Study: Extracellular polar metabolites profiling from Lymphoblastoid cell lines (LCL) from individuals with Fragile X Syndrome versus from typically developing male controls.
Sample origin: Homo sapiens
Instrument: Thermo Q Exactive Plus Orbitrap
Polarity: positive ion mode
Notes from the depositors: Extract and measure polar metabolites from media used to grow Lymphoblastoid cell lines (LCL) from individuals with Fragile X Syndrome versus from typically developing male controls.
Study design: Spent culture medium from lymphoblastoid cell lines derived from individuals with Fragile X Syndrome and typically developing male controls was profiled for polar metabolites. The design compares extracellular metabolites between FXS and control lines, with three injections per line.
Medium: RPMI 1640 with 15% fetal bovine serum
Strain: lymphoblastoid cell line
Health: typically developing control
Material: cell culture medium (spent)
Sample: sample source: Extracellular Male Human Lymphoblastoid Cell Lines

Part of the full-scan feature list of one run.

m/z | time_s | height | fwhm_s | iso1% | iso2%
72.081 | 3 | 4.8e6 | 16 | - | -
74.097 | 6 | 1.3e7 | 6 | - | -
74.097 | 11 | 1.3e7 | 35 | - | -
98.072 | 25 | 7.4e5 | 29 | - | -
88.076 | 34 | 3.9e6 | 36 | - | -
112.087 | 35 | 6.5e5 | 22 | - | -
74.097 | 38 | 5.4e6 | 19 | - | -
144.982 | 38 | 2.0e6 | 6 | 4 | 46
118.086 | 44 | 5.0e5 | 13 | - | -
171.149 | 50 | 2.3e6 | 31 | - | -
74.097 | 57 | 4.8e6 | 16 | - | -
171.149 | 76 | 2.3e6 | 10 | - | -
72.081 | 79 | 9.9e5 | 83 | - | -
74.097 | 81 | 4.7e6 | 6 | - | -
88.076 | 81 | 4.6e6 | 9 | - | -
112.087 | 81 | 6.5e5 | 42 | - | -
112.087 | 95 | 7.0e5 | 51 | - | -
74.097 | 99 | 4.9e6 | 64 | - | -
111.092 | 99 | 2.7e6 | 32 | - | -
128.954 | 99 | 7.6e5 | 22 | - | -
171.149 | 105 | 2.3e6 | 20 | - | -
171.149 | 110 | 2.2e6 | 20 | - | -
520.355 | 113 | 1.8e6 | 10 | 31 | 6
708.511 | 117 | 4.8e5 | 13 | 44 | 13
436.342 | 118 | 2.7e6 | 10 | 27 | 4
391.284 | 118 | 2.4e6 | 9 | 29 | 107
149.023 | 118 | 2.2e6 | 10 | 10 | -
485.289 | 118 | 7.7e5 | 10 | 30 | 6
502.316 | 118 | 5.9e5 | 10 | 30 | -
530.347 | 120 | 2.0e6 | 12 | 32 | 6
421.317 | 121 | 2.0e6 | 10 | 24 | 4
376.259 | 121 | 1.9e6 | 10 | 23 | 4
332.206 | 121 | 5.8e5 | 7 | 20 | -
113.060 | 123 | 2.3e6 | 9 | 7 | -
304.175 | 123 | 1.4e6 | 7 | 14 | -
367.132 | 127 | 1.0e6 | 7 | 19 | -
228.196 | 129 | 4.9e5 | 13 | 16 | -
643.225 | 130 | 1.3e6 | 13 | 37 | 11
240.180 | 131 | 5.1e5 | 7 | - | -
380.163 | 134 | 4.0e7 | 7 | 20 | 4
